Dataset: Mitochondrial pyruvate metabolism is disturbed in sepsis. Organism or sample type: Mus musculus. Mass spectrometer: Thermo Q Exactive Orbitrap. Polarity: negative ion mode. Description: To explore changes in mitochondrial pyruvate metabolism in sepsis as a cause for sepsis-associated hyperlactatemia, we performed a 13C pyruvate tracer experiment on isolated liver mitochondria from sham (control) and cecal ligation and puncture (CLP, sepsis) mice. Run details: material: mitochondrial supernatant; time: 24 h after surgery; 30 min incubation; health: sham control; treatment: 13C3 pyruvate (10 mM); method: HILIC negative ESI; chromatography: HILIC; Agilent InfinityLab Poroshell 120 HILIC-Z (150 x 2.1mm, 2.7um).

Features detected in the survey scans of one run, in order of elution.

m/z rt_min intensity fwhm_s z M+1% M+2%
324.180 26.47 4.0e5 41 - - -
124.040 26.47 4.0e5 155 - - -
167.108 26.47 3.9e5 25 - - -
258.206 26.47 3.2e5 10 - - -
309.181 26.48 4.0e5 18 - - -
131.071 26.48 3.8e5 14 - - -
285.189 26.48 3.7e5 18 - - -
449.265 26.48 3.6e5 24 - - -
284.241 26.48 3.5e5 18 - - -
343.258 26.49 6.3e6 26 1 20 -
306.170 26.49 1.9e6 18 - - -
395.326 26.49 4.2e5 13 - - -
419.104 26.49 3.4e5 13 - - -
300.236 26.49 3.3e5 11 - - -
427.280 26.50 4.4e6 17 - - -
469.364 26.51 4.6e5 39 - - -
347.209 26.51 4.4e5 23 - - -
538.386 26.51 3.8e5 11 - - -
257.139 26.51 3.5e5 7 - - -
421.269 26.51 3.2e5 13 - - -
451.280 26.51 3.2e5 19 - - -
410.253 26.51 3.1e5 17 - - -
371.253 26.52 6.9e6 18 1 20 -
413.337 26.52 1.3e6 35 - - -
259.181 26.52 5.0e5 16 - - -
377.243 26.52 4.5e5 18 - - -
307.173 26.52 3.5e5 11 - - -
113.022 26.53 2.7e6 48 - - -
341.214 26.53 1.1e6 64 - - -
388.316 26.53 6.0e5 9 - - -
251.152 26.53 4.1e5 13 - - -
393.347 26.53 3.4e5 28 - - -
299.232 26.54 1.8e6 18 - - -
216.160 26.54 1.7e6 13 - - -
320.179 26.54 1.3e6 22 - - -
368.152 26.54 1.1e6 36 - - -
253.167 26.54 9.1e5 14 - - -
238.217 26.54 6.3e5 13 - - -
305.162 26.54 5.1e5 15 - - -
399.249 26.54 4.8e5 73 - - -
353.315 26.54 4.7e5 14 - - -
396.310 26.54 4.6e5 11 - - -
293.222 26.54 4.2e5 21 - - -
594.412 26.54 3.8e5 9 - - -
411.249 26.54 3.6e5 4 - - -
204.970 26.54 3.1e5 6 - - -
509.359 26.55 2.3e6 18 1 32 -
101.934 26.55 1.5e6 194 - - -
428.284 26.55 1.1e6 15 - - -
329.206 26.55 1.0e6 16 - - -
313.248 26.55 7.8e5 22 - - -
329.214 26.55 7.6e5 24 - - -
379.331 26.55 7.5e5 12 - - -
453.369 26.55 6.6e5 17 - - -
496.338 26.55 5.3e5 13 - - -
413.264 26.55 4.9e5 63 - - -
391.258 26.55 4.9e5 16 - - -
359.289 26.55 4.4e5 15 - - -
367.222 26.55 4.1e5 115 - - -
499.374 26.55 3.9e5 10 - - -
401.337 26.55 3.7e5 36 - - -
158.127 26.55 3.4e5 10 - - -
370.222 26.56 1.1e6 37 - - -
236.165 26.56 8.8e5 33 - - -
238.181 26.56 8.5e5 60 - - -
246.980 26.56 5.2e5 19 - - -
455.275 26.56 4.7e5 20 - - -
241.105 26.56 3.7e5 17 - - -
279.178 26.56 3.6e5 12 - - -
419.104 26.56 3.3e5 3 - - -
199.145 26.57 7.4e6 15 1 11 -
318.182 26.57 3.6e6 20 1 18 -
439.353 26.57 1.0e6 41 - - -
328.211 26.58 4.5e6 25 - - -
380.254 26.58 1.1e6 17 - - -
241.191 26.58 7.0e5 17 - - -
370.167 26.58 5.3e5 15 - - -
407.254 26.58 5.0e5 20 - - -
414.369 26.58 4.8e5 34 - - -
393.238 26.58 3.5e5 3 - - -
269.186 26.58 6.1e6 15 1 16 -
263.011 26.58 2.3e6 13 - - -
117.919 26.58 1.1e6 170 - - -
185.043 26.58 8.4e5 32 - - -
256.227 26.58 8.1e5 16 - - -
98.939 26.58 6.6e5 106 - - -
316.167 26.58 5.5e5 18 - - -
298.162 26.58 4.8e5 9 - - -
412.269 26.58 4.6e5 41 - - -
157.012 26.58 3.1e5 6 - - -
223.019 26.59 1.1e7 17 1 7 -
116.928 26.59 9.2e6 143 - - -
305.021 26.59 5.0e6 11 1 10 -
181.009 26.59 1.6e6 21 - - -
387.024 26.59 1.4e6 8 - - -
345.013 26.59 1.3e6 10 - - -
209.004 26.59 1.2e6 13 - - -
251.050 26.59 8.5e5 15 - - -
366.227 26.59 7.1e5 132 - - -
321.253 26.59 6.0e5 17 - - -
319.214 26.59 5.0e5 22 - - -
183.027 26.59 4.9e5 43 - - -
283.201 26.59 4.6e5 32 - - -
469.029 26.59 3.1e5 5 - - -
116.921 26.60 4.6e6 203 1 7 -
113.926 26.60 2.1e6 171 - - -
308.146 26.60 1.6e6 30 - - -
291.006 26.60 7.8e5 10 - - -
169.012 26.60 7.6e5 53 - - -
240.196 26.60 6.2e5 20 - - -
303.003 26.60 5.3e5 9 - - -
100.926 26.60 3.9e5 136 - - -
241.155 26.60 3.7e5 18 - - -
358.161 26.60 3.7e5 10 - - -
285.217 26.60 3.4e5 6 - - -
427.018 26.60 3.2e5 3 - - -
697.538 26.61 3.2e6 11 1 42 11
373.269 26.61 1.2e6 25 - - -
128.950 26.61 1.1e6 164 - - -
328.222 26.61 1.0e6 17 - - -
320.221 26.61 9.8e5 37 - - -
277.027 26.61 7.0e5 11 - - -
576.421 26.61 5.1e5 19 - - -
235.017 26.61 4.7e5 18 - - -
102.932 26.61 4.0e5 102 - - -
430.268 26.61 3.8e5 10 - - -
317.019 26.61 3.6e5 6 - - -
194.082 26.61 3.1e5 24 - - -
276.159 26.62 9.2e6 12 1 18 -
127.001 26.62 5.2e6 29 - - -
702.516 26.62 6.9e5 13 1 50 -
435.247 26.62 6.4e5 11 - - -
631.481 26.62 5.9e5 11 - - -
630.468 26.62 4.7e5 11 - - -
133.924 26.62 4.1e5 176 - - -
176.144 26.62 3.8e5 11 - - -
232.170 26.62 3.7e5 10 - - -
309.169 26.62 3.2e5 6 - - -
132.923 26.63 3.6e6 197 - - -
169.048 26.63 2.8e6 24 - - -
131.944 26.63 2.3e6 212 - - -
316.247 26.63 1.5e6 15 - - -
325.200 26.63 9.5e5 17 - - -
99.006 26.63 8.8e5 37 - - -
636.459 26.63 6.5e5 13 - - -
393.274 26.63 5.1e5 30 - - -
307.201 26.63 4.1e5 18 - - -
335.232 26.63 3.4e5 21 - - -
248.996 26.63 3.3e5 5 - - -
143.021 26.64 6.8e5 26 - - -
350.270 26.65 6.1e5 14 - - -
319.201 26.65 3.8e5 13 - - -
227.165 26.66 1.3e6 16 - - -
282.198 26.66 7.0e5 17 - - -
390.149 26.66 4.0e5 15 - - -
208.134 26.67 2.7e6 48 1 17 -
226.108 26.67 3.4e5 20 - - -
356.261 26.68 8.4e5 45 - - -
356.242 26.68 8.3e5 39 - - -
398.253 26.68 6.4e5 42 - - -
595.505 26.68 5.4e5 16 - - -
300.216 26.69 2.4e6 22 1 18 -
575.418 26.69 1.5e6 20 - - -
629.464 26.69 1.3e6 11 - - -
480.216 26.69 6.2e5 15 - - -
563.407 26.69 4.1e5 9 - - -
436.280 26.69 3.5e5 14 - - -
411.260 26.69 3.3e5 7 - - -
99.926 26.70 3.6e6 263 - - -
128.108 26.70 2.2e6 28 - - -
384.240 26.70 5.7e5 14 - - -
181.123 26.70 5.2e5 127 - - -
425.264 26.70 4.0e5 150 - - -
306.206 26.71 5.3e6 13 1 18 -
355.258 26.71 4.1e6 47 - - -
132.942 26.71 7.0e5 158 - - -
223.157 26.71 3.6e5 10 - - -
396.238 26.71 3.1e5 9 - - -
340.247 26.73 3.8e5 22 - - -
222.149 26.74 1.9e6 26 - - -
317.198 26.74 1.4e6 17 - - -
394.292 26.74 6.1e5 16 - - -
213.168 26.75 1.8e6 18 - - -
299.204 26.75 1.1e6 44 - - -
259.136 26.75 6.6e5 15 - - -
411.249 26.75 3.5e5 31 - - -
171.150 26.75 3.3e5 14 - - -
355.230 26.76 3.1e5 15 - - -
359.225 26.77 5.2e5 42 - - -
357.209 26.77 5.2e5 18 - - -
292.154 26.77 4.0e5 29 - - -
508.375 26.77 3.5e5 14 - - -
266.211 26.78 4.9e6 19 1 20 -
200.165 26.78 2.0e6 29 - - -
260.186 26.78 9.2e5 24 - - -
174.113 26.78 7.6e5 151 - - -
334.177 26.78 6.5e5 23 - - -
409.269 26.79 1.0e6 15 - - -
346.200 26.79 3.6e5 14 - - -
270.134 26.79 3.5e5 18 - - -
